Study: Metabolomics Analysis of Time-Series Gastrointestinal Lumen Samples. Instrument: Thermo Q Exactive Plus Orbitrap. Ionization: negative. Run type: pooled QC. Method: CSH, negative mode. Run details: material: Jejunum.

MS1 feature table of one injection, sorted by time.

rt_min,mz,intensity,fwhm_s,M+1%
1.37,319.2265,1.5e5,4,-
1.37,148.1115,1.5e5,2,-
1.37,383.2188,6.9e5,3,20
1.37,381.2031,4.4e5,3,27
1.37,473.1649,3.7e5,3,-
1.37,337.1928,1.4e5,2,-
1.37,212.0476,1.2e5,7,-
1.38,475.1807,6.8e5,3,32
1.38,139.0053,2.8e5,5,-
1.38,313.2163,2.6e5,3,-
1.38,178.9435,1.5e5,4,-
1.38,213.0888,1.4e5,4,-
1.39,395.1878,1.1e6,3,25
1.39,399.1993,6.8e5,2,30
1.39,578.3161,4.9e5,3,-
1.39,397.2037,4.8e5,4,-
1.39,463.2813,2.9e5,3,-
1.39,279.2319,2.0e5,4,-
1.39,486.2662,2.0e5,2,-
1.39,633.4899,2.0e5,2,-
1.39,631.4743,1.7e5,2,-
1.39,257.2262,1.7e5,2,-
1.39,796.5465,1.3e5,2,-
1.39,294.1782,1.3e5,5,-
1.39,463.3258,1.1e5,5,-
1.40,205.1583,8.5e5,4,16
1.40,524.2972,6.4e5,6,27
1.40,561.3255,3.8e5,3,41
1.40,815.5289,2.3e5,2,-
1.40,713.3949,2.2e5,2,-
1.40,712.3335,2.2e5,4,-
1.40,199.1691,1.1e5,9,-
1.40,636.3472,1.1e6,5,41
1.40,140.9996,6.8e5,95,-
1.40,556.3239,4.7e5,4,38
1.40,622.3314,2.9e5,4,-
1.40,715.3654,2.3e5,2,-
1.40,358.1497,2.1e5,6,-
1.40,467.3259,2.0e5,3,-
1.40,402.2996,2.0e5,2,-
1.40,218.0051,1.8e5,6,-
1.41,554.5904,4.2e5,4,23
1.41,377.2710,2.8e5,6,-
1.42,138.5893,7.1e5,3,-
1.42,530.2997,5.9e5,4,16
1.42,679.3886,4.6e5,3,35
1.42,138.8367,3.9e5,3,-
1.42,138.8400,2.1e5,3,-
1.42,256.2351,1.9e5,3,-
1.42,425.2196,1.7e5,2,-
1.42,297.2421,1.6e5,3,-
1.43,171.1011,1.0e6,4,-
1.43,471.3307,7.8e5,3,26
1.43,293.1745,5.5e5,7,-
1.43,212.0581,5.5e5,52,-
1.43,166.0313,2.4e5,5,-
1.43,215.0085,1.7e5,13,-
1.44,212.0924,4.7e5,5,-
1.44,566.3442,1.9e5,3,-
1.45,772.5471,4.2e5,2,-
1.45,244.0634,2.9e5,17,-
1.45,478.2920,2.5e5,3,-
1.45,135.0342,2.2e5,15,-
1.45,395.2454,2.0e5,4,-
1.46,555.4397,5.7e5,3,-
1.46,609.4898,5.0e5,3,39
1.46,137.0257,4.4e5,3,-
1.46,184.0419,4.0e5,41,-
1.46,421.2022,3.6e5,3,-
1.46,556.4425,3.4e5,2,-
1.46,313.2162,1.8e5,2,-
1.46,435.2049,1.7e5,3,-
1.46,341.2286,1.6e5,3,-
1.47,377.1949,7.3e5,3,14
1.47,211.2255,2.1e5,3,-
1.47,343.2245,1.8e5,2,-
1.47,577.4218,3.1e5,3,-
1.47,345.2031,3.1e5,3,-
1.47,462.2662,3.0e5,3,-
1.47,212.9262,2.2e5,4,-
1.47,178.9436,1.7e5,4,-
1.48,212.1278,1.1e6,4,-
1.48,335.1747,3.2e5,3,-
1.49,155.0001,4.4e5,45,-
1.49,335.0761,3.0e5,7,-
1.49,441.2216,2.7e5,3,-
1.49,391.2065,1.8e5,2,-
1.49,326.1867,1.6e5,3,-
1.49,138.9859,1.3e5,5,-
1.49,515.3201,3.3e5,3,23
1.49,156.9418,3.2e5,27,-
1.49,469.2638,2.0e5,8,-
1.49,527.4061,1.6e5,2,-
1.49,240.8693,1.5e5,3,-
1.50,234.9195,3.1e5,20,-
1.50,116.9268,1.5e5,6,-
1.50,393.2937,1.4e5,4,-
1.50,282.2506,1.4e5,3,-
1.51,323.1881,7.5e5,3,-
1.51,325.1836,6.6e5,4,-
1.51,286.9106,5.5e5,6,-
1.51,327.1794,2.6e5,2,-
1.51,288.9077,2.5e5,5,-
1.51,295.1878,1.4e5,2,-
1.52,401.1652,1.7e5,4,-
1.52,253.2162,7.0e5,4,-
1.52,607.3833,6.7e5,4,41
1.52,281.2474,5.5e5,74,-
1.52,157.1217,5.3e5,6,-
1.52,314.9265,3.4e5,18,-
1.52,187.0959,2.6e5,4,-
1.52,233.9228,2.2e5,5,-
1.52,374.8928,1.5e5,5,-
1.52,213.1332,1.4e5,13,-
1.53,173.9559,5.0e5,21,-
1.53,310.9009,2.7e5,5,-
1.53,353.0865,1.8e5,6,-
1.53,140.9815,1.4e5,6,-
1.54,155.9453,3.7e5,20,-
1.54,215.0033,3.6e5,20,-
1.54,292.9447,1.8e5,6,-
1.54,237.8699,1.2e5,2,-
1.54,223.0188,1.1e5,5,-
1.55,428.3152,5.2e5,4,30
1.55,232.9781,4.9e5,21,-
1.55,142.9772,4.5e5,22,-
1.55,739.4107,3.1e5,4,51
1.55,299.0048,1.6e5,5,-
1.55,212.0194,1.1e6,5,13
1.55,202.9443,4.1e5,10,-
1.55,511.3017,2.0e5,3,-
1.55,715.3662,1.1e5,2,-
1.56,331.2659,8.0e5,16,23
1.56,265.2162,7.8e5,4,19
1.56,409.2036,6.8e5,3,24
1.56,325.2736,5.8e5,3,22
1.56,137.0258,4.5e5,7,-
1.56,487.1811,3.9e5,2,-
1.56,417.2394,2.1e5,3,-
1.56,157.0854,2.0e5,3,-
1.56,556.3154,1.8e5,3,-
1.56,439.2715,1.6e5,3,-
1.56,201.9480,1.4e5,8,-
1.56,236.9151,1.3e5,7,-
1.56,582.3400,1.1e5,3,-
1.57,566.3442,6.1e5,3,31
1.57,662.3629,3.5e5,4,45
1.57,145.0899,1.5e5,3,-
1.57,304.2083,1.5e5,4,-
1.58,506.3229,2.5e5,3,-
1.58,212.0515,1.7e5,4,-
1.58,236.9700,1.3e5,7,-
1.58,213.1354,1.3e5,3,-
1.58,512.2816,3.7e5,3,42
1.58,659.5056,3.6e5,4,59
1.58,411.2137,2.0e5,4,-
1.58,491.2370,1.5e5,3,-
1.58,393.2403,1.4e5,2,-
1.59,283.2418,8.2e5,4,28
1.59,655.4711,5.2e5,2,-
1.59,471.2175,3.3e5,3,-
1.59,395.2187,3.2e5,5,-
1.59,385.1901,2.9e5,4,-
1.59,349.2135,1.8e5,2,-
1.59,234.8708,1.6e5,3,-
1.60,427.2100,4.9e5,4,33
1.60,677.4527,1.9e5,3,58
1.60,213.0888,1.4e5,11,-
1.61,212.0957,2.5e5,4,-
1.61,212.0480,1.6e5,8,-
1.61,606.3750,1.3e5,3,-
1.61,212.0548,3.2e5,23,-
1.61,144.9729,1.8e5,6,-
1.62,397.2577,5.6e5,3,27
1.63,396.9291,1.6e5,5,-
1.63,394.3307,1.6e5,3,-
1.63,336.9085,1.3e5,8,-
1.64,212.1329,1.0e6,5,-
1.64,126.9996,2.2e5,12,-
1.64,352.9277,1.2e5,3,-
1.66,436.2815,5.3e5,3,-
1.66,141.9809,1.2e5,9,-
1.67,435.2735,1.4e5,2,-
1.67,505.3732,1.2e5,18,-
1.67,409.2036,4.5e5,4,16
1.67,347.2422,3.4e5,3,-
1.67,156.9957,2.1e5,7,-
1.67,200.9485,1.6e5,7,-
1.67,540.3652,1.6e5,3,-
1.67,487.1812,1.5e5,3,-
1.67,395.2186,1.4e5,3,-
1.67,220.0187,1.3e5,5,-
1.68,427.1806,5.9e5,3,26
1.68,341.2681,4.1e5,3,-
1.68,339.2105,3.4e5,3,-
1.68,555.4608,2.9e5,3,49
1.68,370.2427,1.4e5,3,-
1.68,299.2214,1.4e5,3,-
1.69,489.2757,8.2e5,4,32
1.69,353.1951,5.7e5,3,14
